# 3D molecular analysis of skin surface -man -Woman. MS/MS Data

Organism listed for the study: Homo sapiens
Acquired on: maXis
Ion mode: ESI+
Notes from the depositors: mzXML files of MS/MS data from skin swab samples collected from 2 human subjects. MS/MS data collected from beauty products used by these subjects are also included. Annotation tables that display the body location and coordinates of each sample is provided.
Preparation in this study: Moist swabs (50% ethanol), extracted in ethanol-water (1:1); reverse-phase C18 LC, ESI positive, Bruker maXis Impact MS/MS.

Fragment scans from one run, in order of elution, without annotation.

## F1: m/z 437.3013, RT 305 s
| m/z | rel. int. |
|---|---|
| 435.2557 | 86 |
| 435.2080 | 64 |
| 421.1289 | 54 |
| 416.2394 | 50 |
| 399.1460 | 83 |
| 395.0225 | 70 |
| 390.9637 | 47 |
| 381.0814 | 61 |
| 377.1917 | 46 |
| 373.9873 | 69 |
| 343.6500 | 46 |
| 343.2702 | 54 |
| 329.7154 | 69 |
| 319.9402 | 44 |
| 309.1985 | 63 |
| 304.0664 | 60 |
| 299.9724 | 59 |
| 284.9407 | 69 |
| 284.9004 | 69 |
| 263.0112 | 73 |
| 239.8777 | 57 |
| 231.9631 | 100 |
| 219.9734 | 44 |
| 208.1296 | 57 |
| 182.0486 | 43 |
| 155.0680 | 59 |
| 151.1095 | 51 |
| 112.9606 | 56 |

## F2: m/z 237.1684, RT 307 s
| m/z | rel. int. |
|---|---|
| 235.0430 | 56 |
| 201.1028 | 62 |
| 178.0786 | 100 |
| 155.1052 | 27 |
| 149.0134 | 44 |

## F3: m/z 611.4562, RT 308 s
| m/z | rel. int. |
|---|---|
| 609.2891 | 100 |
| 608.3216 | 19 |
| 592.3462 | 26 |
| 570.1326 | 31 |
| 569.6671 | 22 |
| 564.1811 | 14 |
| 533.8663 | 18 |
| 527.7602 | 11 |
| 526.9834 | 19 |
| 519.2018 | 23 |
| 500.3036 | 28 |
| 489.6839 | 44 |
| 482.8000 | 65 |
| 424.3772 | 36 |
| 371.1684 | 36 |
| 365.1441 | 35 |
| 315.1607 | 42 |
| 311.9616 | 40 |
| 309.9511 | 29 |
| 301.0692 | 38 |
| 255.0473 | 21 |
| 229.0872 | 43 |
| 227.0529 | 28 |
| 171.1093 | 29 |

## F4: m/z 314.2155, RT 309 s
| m/z | rel. int. |
|---|---|
| 312.2885 | 46 |
| 312.1795 | 35 |
| 312.0811 | 25 |
| 298.2793 | 57 |
| 292.9290 | 77 |
| 283.1534 | 47 |
| 281.9727 | 10 |
| 281.1714 | 32 |
| 275.0232 | 35 |
| 272.1435 | 65 |
| 271.2023 | 33 |
| 269.1746 | 40 |
| 264.2614 | 40 |
| 256.9734 | 53 |
| 254.2504 | 100 |
| 252.9070 | 44 |
| 235.0430 | 43 |
| 233.0857 | 60 |
| 230.9521 | 35 |
| 225.9599 | 48 |
| 219.9203 | 47 |
| 177.0260 | 53 |
| 153.1291 | 41 |
| 141.0919 | 44 |

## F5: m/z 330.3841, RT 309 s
| m/z | rel. int. |
|---|---|
| 313.2916 | 41 |
| 313.2599 | 43 |
| 312.2752 | 47 |
| 295.3246 | 43 |
| 295.2836 | 41 |
| 294.2806 | 100 |
| 289.1580 | 43 |
| 287.2833 | 41 |
| 286.2354 | 17 |
| 286.1277 | 15 |
| 274.8517 | 48 |
| 272.1174 | 43 |
| 272.0846 | 5 |
| 271.1468 | 10 |
| 265.9624 | 48 |
| 264.9542 | 44 |
| 250.2561 | 55 |
| 246.9121 | 39 |
| 211.2327 | 26 |
| 211.2038 | 49 |
| 186.9348 | 26 |
| 184.9921 | 34 |
| 170.0232 | 40 |
| 159.9750 | 37 |
| 151.0167 | 39 |
| 136.0726 | 44 |
| 93.0548 | 52 |

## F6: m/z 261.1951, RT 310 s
| m/z | rel. int. |
|---|---|
| 259.1214 | 65 |
| 259.0829 | 80 |
| 240.0663 | 33 |
| 229.0782 | 100 |
| 221.0076 | 20 |
| 220.8864 | 48 |
| 219.9322 | 59 |
| 204.9557 | 76 |
| 195.9837 | 94 |
| 103.0604 | 22 |

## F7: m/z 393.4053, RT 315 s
| m/z | rel. int. |
|---|---|
| 391.3026 | 50 |
| 391.2553 | 70 |
| 391.2107 | 59 |
| 390.0284 | 71 |
| 377.2201 | 41 |
| 373.2954 | 68 |
| 356.2868 | 65 |
| 355.1460 | 58 |
| 342.6663 | 82 |
| 336.3058 | 58 |
| 335.2958 | 15 |
| 326.9217 | 67 |
| 322.9084 | 42 |
| 314.8220 | 26 |
| 299.2528 | 51 |
| 298.9466 | 67 |
| 274.9146 | 56 |
| 270.2761 | 51 |
| 269.8510 | 33 |
| 268.2678 | 58 |
| 240.0941 | 61 |
| 239.1393 | 53 |
| 205.0441 | 70 |
| 161.8858 | 100 |
| 105.8995 | 59 |

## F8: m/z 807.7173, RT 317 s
| m/z | rel. int. |
|---|---|
| 744.2278 | 19 |
| 733.0558 | 15 |
| 728.0114 | 12 |
| 695.0282 | 18 |
| 638.4949 | 13 |
| 623.3718 | 13 |
| 608.9994 | 13 |
| 608.8226 | 17 |
| 597.6757 | 13 |
| 587.2921 | 18 |
| 533.0256 | 13 |
| 526.0387 | 14 |
| 475.4965 | 12 |
| 465.9348 | 13 |
| 408.2007 | 14 |
| 394.1533 | 14 |
| 393.3082 | 100 |
| 393.2571 | 12 |
| 392.2003 | 17 |
| 382.0805 | 11 |
| 371.3296 | 13 |
| 336.3093 | 15 |
| 335.3065 | 12 |
| 290.2410 | 16 |
| 266.9368 | 13 |
| 262.9275 | 16 |
| 197.0352 | 18 |
| 126.0520 | 18 |

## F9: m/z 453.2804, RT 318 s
| m/z | rel. int. |
|---|---|
| 451.2617 | 67 |
| 436.7963 | 79 |
| 422.6944 | 65 |
| 416.3451 | 79 |
| 416.0650 | 75 |
| 409.9471 | 84 |
| 403.8906 | 93 |
| 389.0543 | 67 |
| 372.2157 | 95 |
| 348.9746 | 61 |
| 331.1369 | 75 |
| 327.1446 | 72 |
| 324.8705 | 91 |
| 321.2153 | 77 |
| 301.1453 | 75 |
| 294.1564 | 79 |
| 293.1710 | 67 |
| 288.2215 | 82 |
| 263.1210 | 72 |
| 237.1403 | 70 |
| 223.1008 | 84 |
| 222.8542 | 74 |
| 213.1078 | 67 |
| 206.7914 | 84 |
| 192.9454 | 95 |
| 181.1076 | 100 |
| 179.0011 | 60 |
| 168.0752 | 81 |

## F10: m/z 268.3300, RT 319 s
| m/z | rel. int. |
|---|---|
| 262.1343 | 68 |
| 252.2146 | 91 |
| 247.2248 | 71 |
| 236.0967 | 85 |
| 233.9675 | 51 |
| 227.0820 | 100 |
| 224.9323 | 69 |
| 210.9552 | 56 |
| 193.0339 | 15 |
| 173.0303 | 40 |
| 171.0547 | 79 |
| 169.0982 | 66 |
| 169.0490 | 74 |
| 135.0371 | 71 |
| 133.9687 | 47 |

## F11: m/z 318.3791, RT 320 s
| m/z | rel. int. |
|---|---|
| 316.3181 | 100 |
| 316.2262 | 26 |
| 304.2467 | 15 |
| 300.2872 | 88 |
| 298.3032 | 29 |
| 298.1589 | 8 |
| 293.6786 | 36 |
| 290.1126 | 28 |
| 285.0951 | 14 |
| 283.2570 | 37 |
| 282.2742 | 31 |
| 272.1007 | 10 |
| 271.2776 | 30 |
| 257.0339 | 29 |
| 239.1236 | 13 |
| 227.2387 | 25 |
| 226.2560 | 25 |
| 212.0140 | 44 |
| 192.0454 | 24 |
| 181.9841 | 29 |
| 177.0868 | 36 |
| 123.1160 | 27 |

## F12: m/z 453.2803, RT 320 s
| m/z | rel. int. |
|---|---|
| 451.3110 | 52 |
| 451.2095 | 67 |
| 450.8715 | 86 |
| 449.5163 | 57 |
| 435.0346 | 60 |
| 434.8935 | 22 |
| 434.7690 | 62 |
| 429.9162 | 62 |
| 421.4392 | 50 |
| 419.9618 | 71 |
| 415.2777 | 59 |
| 413.2731 | 78 |
| 411.1966 | 55 |
| 392.1172 | 55 |
| 383.1543 | 83 |
| 376.8091 | 66 |
| 348.2908 | 76 |
| 326.2345 | 53 |
| 323.2227 | 24 |
| 317.6664 | 79 |
| 314.9311 | 74 |
| 177.1557 | 95 |
| 161.0790 | 59 |
| 144.0711 | 81 |
| 133.0904 | 100 |
| 125.0776 | 71 |
| 115.0574 | 69 |
| 101.8861 | 66 |

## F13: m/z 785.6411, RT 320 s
| m/z | rel. int. |
|---|---|
| 737.2576 | 24 |
| 731.3752 | 20 |
| 669.9328 | 18 |
| 652.5425 | 31 |
| 638.8160 | 26 |
| 630.9050 | 30 |
| 629.3766 | 19 |
| 620.8203 | 23 |
| 613.2682 | 24 |
| 598.4974 | 19 |
| 480.2632 | 24 |
| 465.8313 | 17 |
| 440.2000 | 17 |
| 438.1927 | 46 |
| 437.3201 | 23 |
| 437.1906 | 100 |
| 433.0821 | 21 |
| 423.3325 | 24 |
| 413.6655 | 19 |
| 350.1089 | 26 |
| 346.9331 | 21 |
| 318.2909 | 20 |
| 303.1164 | 19 |
| 268.2612 | 29 |
| 204.9954 | 23 |
| 200.9645 | 19 |
| 163.0547 | 23 |
| 135.0023 | 23 |

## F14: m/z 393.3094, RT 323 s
| m/z | rel. int. |
|---|---|
| 393.3083 | 62 |
| 391.3535 | 63 |
| 391.2158 | 85 |
| 390.3411 | 46 |
| 355.2958 | 56 |
| 349.1308 | 52 |
| 346.9556 | 73 |
| 333.9380 | 56 |
| 333.1676 | 100 |
| 333.1422 | 40 |
| 329.1991 | 77 |
| 328.3224 | 81 |
| 327.1482 | 87 |
| 326.9251 | 46 |
| 324.0139 | 56 |
| 313.9328 | 79 |
| 312.1797 | 92 |
| 311.1645 | 85 |
| 309.0937 | 65 |
| 267.1480 | 88 |
| 226.0437 | 77 |
| 225.1054 | 88 |
| 207.1034 | 77 |
| 193.0450 | 54 |
| 188.1064 | 92 |
| 188.0600 | 75 |
| 149.0287 | 100 |
| 131.0850 | 46 |

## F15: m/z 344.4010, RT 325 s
| m/z | rel. int. |
|---|---|
| 328.3187 | 25 |
| 327.1948 | 17 |
| 326.3075 | 27 |
| 316.1541 | 25 |
| 311.6735 | 14 |
| 309.2949 | 25 |
| 308.3384 | 21 |
| 308.2978 | 100 |
| 305.8558 | 13 |
| 301.3075 | 3 |
| 292.2722 | 17 |
| 288.2619 | 8 |
| 284.1788 | 25 |
| 276.2685 | 23 |
| 272.0385 | 22 |
| 271.7235 | 6 |
| 263.2694 | 25 |
| 246.9463 | 3 |
| 240.2326 | 17 |
| 225.2277 | 25 |
| 219.2098 | 18 |
| 171.0998 | 30 |
| 141.0871 | 31 |
| 135.0024 | 22 |
| 123.0675 | 17 |
| 118.0647 | 27 |

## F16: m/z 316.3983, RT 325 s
| m/z | rel. int. |
|---|---|
| 284.9844 | 36 |
| 276.9171 | 43 |
| 259.1629 | 57 |
| 256.8873 | 100 |
| 243.0410 | 52 |
| 238.2538 | 88 |
| 230.0518 | 60 |
| 227.1668 | 98 |
| 218.2328 | 52 |
| 212.9742 | 78 |
| 212.8638 | 48 |
| 184.1622 | 64 |
| 167.9694 | 29 |
| 121.0627 | 81 |
| 112.9733 | 88 |

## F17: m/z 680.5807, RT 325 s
| m/z | rel. int. |
|---|---|
| 677.4083 | 41 |
| 663.1882 | 34 |
| 597.0820 | 29 |
| 580.0524 | 39 |
| 566.1536 | 32 |
| 547.3561 | 27 |
| 539.1201 | 48 |
| 526.9195 | 41 |
| 521.2031 | 62 |
| 497.9254 | 42 |
| 463.2669 | 35 |
| 448.9724 | 35 |
| 445.0602 | 29 |
| 439.2197 | 40 |
| 438.1969 | 68 |
| 437.1898 | 100 |
| 406.9271 | 36 |
| 379.9403 | 37 |
| 371.9546 | 47 |
| 337.1671 | 44 |
| 333.2183 | 40 |
| 333.1711 | 42 |
| 317.1596 | 31 |
| 309.1530 | 31 |
| 250.0609 | 40 |
| 216.0690 | 41 |
| 161.0917 | 39 |
| 129.0721 | 31 |

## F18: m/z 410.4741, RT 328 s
| m/z | rel. int. |
|---|---|
| 393.3876 | 12 |
| 392.9891 | 46 |
| 389.2430 | 42 |
| 388.1799 | 22 |
| 387.1535 | 68 |
| 386.2614 | 78 |
| 377.2613 | 54 |
| 371.1689 | 58 |
| 368.1925 | 63 |
| 367.3721 | 63 |
| 367.2158 | 70 |
| 362.9882 | 63 |
| 359.2400 | 73 |
| 342.2614 | 83 |
| 337.2004 | 75 |
| 315.9847 | 59 |
| 301.1248 | 59 |
| 294.8464 | 47 |
| 289.2902 | 85 |
| 279.0938 | 56 |
| 261.2333 | 53 |
| 259.2081 | 85 |
| 243.2057 | 76 |
| 226.8224 | 68 |
| 216.8538 | 100 |
| 211.8348 | 59 |
| 211.1866 | 47 |
| 165.1603 | 22 |

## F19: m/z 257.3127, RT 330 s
| m/z | rel. int. |
|---|---|
| 255.2359 | 84 |
| 255.0698 | 22 |
| 242.8520 | 95 |
| 242.0403 | 52 |
| 236.9352 | 64 |
| 214.2102 | 78 |
| 212.0896 | 100 |
| 196.9710 | 78 |
| 181.9897 | 47 |
| 141.1251 | 83 |
| 131.0031 | 66 |
| 102.0992 | 59 |
| 93.9166 | 57 |

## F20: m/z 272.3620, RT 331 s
| m/z | rel. int. |
|---|---|
| 270.3198 | 100 |
| 270.2758 | 90 |
| 270.0862 | 31 |
| 266.7644 | 29 |
| 257.2446 | 79 |
| 241.1309 | 62 |
| 233.1282 | 66 |
| 231.1335 | 81 |
| 226.0168 | 88 |
| 210.9580 | 79 |
| 183.2183 | 79 |
| 158.9573 | 45 |
| 158.1306 | 64 |

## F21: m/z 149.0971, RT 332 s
| m/z | rel. int. |
|---|---|
| 147.0885 | 91 |
| 134.9539 | 80 |
| 129.9507 | 100 |
| 129.1196 | 91 |
| 127.0076 | 96 |
| 123.9631 | 83 |
| 105.9526 | 76 |
| 105.0473 | 94 |
| 105.0289 | 87 |

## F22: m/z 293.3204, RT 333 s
| m/z | rel. int. |
|---|---|
| 291.2220 | 33 |
| 288.7114 | 16 |
| 288.0188 | 40 |
| 277.2218 | 30 |
| 275.2443 | 38 |
| 273.2350 | 42 |
| 273.2227 | 33 |
| 256.9510 | 43 |
| 251.0688 | 79 |
| 247.9165 | 39 |
| 235.0552 | 29 |
| 226.9749 | 28 |
| 203.9002 | 28 |
| 174.0262 | 43 |
| 164.0624 | 27 |
| 161.1371 | 31 |
| 160.1295 | 100 |
| 115.9598 | 26 |

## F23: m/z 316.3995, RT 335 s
| m/z | rel. int. |
|---|---|
| 314.3058 | 35 |
| 314.2149 | 53 |
| 314.1197 | 34 |
| 300.0138 | 44 |
| 299.3112 | 26 |
| 298.3172 | 35 |
| 297.2871 | 40 |
| 297.1328 | 49 |
| 292.0104 | 64 |
| 280.3014 | 30 |
| 275.0860 | 30 |
| 274.1825 | 42 |
| 269.2661 | 34 |
| 263.2364 | 32 |
| 258.0015 | 43 |
| 247.1622 | 42 |
| 240.7604 | 38 |
| 223.0652 | 43 |
| 212.1504 | 49 |
| 200.8941 | 23 |
| 198.0111 | 57 |
| 167.1452 | 48 |
| 149.0645 | 100 |
| 136.0378 | 26 |
| 133.0905 | 43 |
| 111.0780 | 42 |
| 105.0380 | 56 |
| 85.8913 | 31 |

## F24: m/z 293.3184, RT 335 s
| m/z | rel. int. |
|---|---|
| 291.1941 | 23 |
| 273.2125 | 22 |
| 268.9886 | 28 |
| 247.8822 | 6 |
| 160.1309 | 100 |
| 153.8885 | 33 |
| 142.1337 | 15 |
| 142.1171 | 31 |
| 76.0210 | 24 |

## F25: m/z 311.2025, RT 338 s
| m/z | rel. int. |
|---|---|
| 311.1995 | 30 |
| 309.1530 | 31 |
| 293.2083 | 31 |
| 277.2119 | 23 |
| 223.0562 | 30 |
| 221.0016 | 28 |
| 219.8790 | 29 |
| 207.0031 | 34 |
| 205.9767 | 37 |
| 161.1068 | 30 |
| 156.9892 | 29 |
| 144.9302 | 35 |
| 142.9396 | 100 |
| 142.8177 | 34 |
| 138.9611 | 35 |
| 135.0440 | 35 |
| 123.0189 | 32 |
| 92.0231 | 32 |

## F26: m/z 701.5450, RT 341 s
| m/z | rel. int. |
|---|---|
| 699.4466 | 34 |
| 699.3887 | 41 |
| 698.3682 | 36 |
| 658.2685 | 34 |
| 655.5453 | 40 |
| 651.3238 | 34 |
| 621.2026 | 36 |
| 620.2657 | 34 |
| 617.9191 | 33 |
| 611.2404 | 40 |
| 602.8282 | 43 |
| 547.3239 | 54 |
| 539.3130 | 100 |
| 525.2950 | 54 |
| 511.2669 | 42 |
| 492.3030 | 49 |
| 473.0699 | 37 |
| 446.3416 | 41 |
| 365.3192 | 50 |
| 362.8817 | 32 |
| 343.1819 | 44 |
| 331.1519 | 40 |
| 320.9733 | 46 |
| 273.2049 | 42 |
| 270.8880 | 41 |
| 173.0172 | 37 |
| 134.9993 | 48 |
| 107.0471 | 52 |

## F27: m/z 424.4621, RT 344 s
| m/z | rel. int. |
|---|---|
| 413.3544 | 20 |
| 413.2209 | 10 |
| 413.1643 | 14 |
| 383.2054 | 12 |
| 375.9564 | 12 |
| 364.0805 | 14 |
| 346.1815 | 12 |
| 343.1194 | 12 |
| 337.2002 | 16 |
| 328.8780 | 16 |
| 323.2194 | 12 |
| 321.2952 | 33 |
| 320.2915 | 100 |
| 317.7306 | 20 |
| 317.2094 | 13 |
| 313.2212 | 14 |
| 302.3239 | 13 |
| 297.0574 | 18 |
| 291.2018 | 20 |
| 286.9563 | 14 |
| 242.9791 | 14 |
| 223.2852 | 13 |
| 221.1585 | 15 |
| 215.1751 | 14 |
| 197.0269 | 18 |
| 173.0853 | 12 |
| 135.0025 | 20 |
| 121.1000 | 17 |

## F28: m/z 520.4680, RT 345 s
| m/z | rel. int. |
|---|---|
| 518.3096 | 72 |
| 517.9246 | 86 |
| 517.3633 | 77 |
| 517.3090 | 56 |
| 511.0782 | 98 |
| 502.3356 | 49 |
| 495.8503 | 77 |
| 483.3122 | 47 |
| 478.8434 | 58 |
| 459.6557 | 79 |
| 457.1594 | 60 |
| 456.9127 | 53 |
| 453.7326 | 68 |
| 436.9713 | 100 |
| 418.2394 | 56 |
| 404.2148 | 49 |
| 389.2076 | 77 |
| 388.2190 | 49 |
| 373.1263 | 44 |
| 349.1570 | 53 |
| 342.9794 | 53 |
| 289.0600 | 81 |
| 279.0571 | 60 |
| 262.0668 | 68 |
| 218.9214 | 56 |
| 184.0732 | 82 |
| 105.1086 | 70 |
| 104.1041 | 89 |

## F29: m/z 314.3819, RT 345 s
| m/z | rel. int. |
|---|---|
| 312.6617 | 81 |
| 312.1693 | 79 |
| 299.1599 | 71 |
| 298.1559 | 75 |
| 297.8090 | 23 |
| 297.2873 | 19 |
| 296.2898 | 67 |
| 295.2160 | 96 |
| 294.2316 | 94 |
| 293.0553 | 94 |
| 279.2267 | 54 |
| 269.1063 | 98 |
| 268.2518 | 77 |
| 261.0661 | 98 |
| 251.9904 | 90 |
| 207.0291 | 98 |
| 159.0603 | 79 |
| 137.0959 | 100 |

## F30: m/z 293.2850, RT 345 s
| m/z | rel. int. |
|---|---|
| 291.1985 | 100 |
| 291.1166 | 68 |
| 289.2089 | 9 |
| 283.8371 | 88 |
| 283.7298 | 35 |
| 273.2177 | 73 |
| 267.1417 | 68 |
| 255.0508 | 35 |
| 231.1731 | 59 |
| 226.9572 | 85 |
| 219.1717 | 64 |
| 211.8261 | 73 |
| 202.9526 | 41 |
| 196.9655 | 44 |
| 169.9143 | 48 |
| 165.1219 | 55 |
| 160.8041 | 26 |
| 160.1351 | 89 |
| 160.1110 | 83 |
| 160.0707 | 26 |
| 151.1194 | 65 |
| 142.1362 | 58 |
| 103.1029 | 38 |
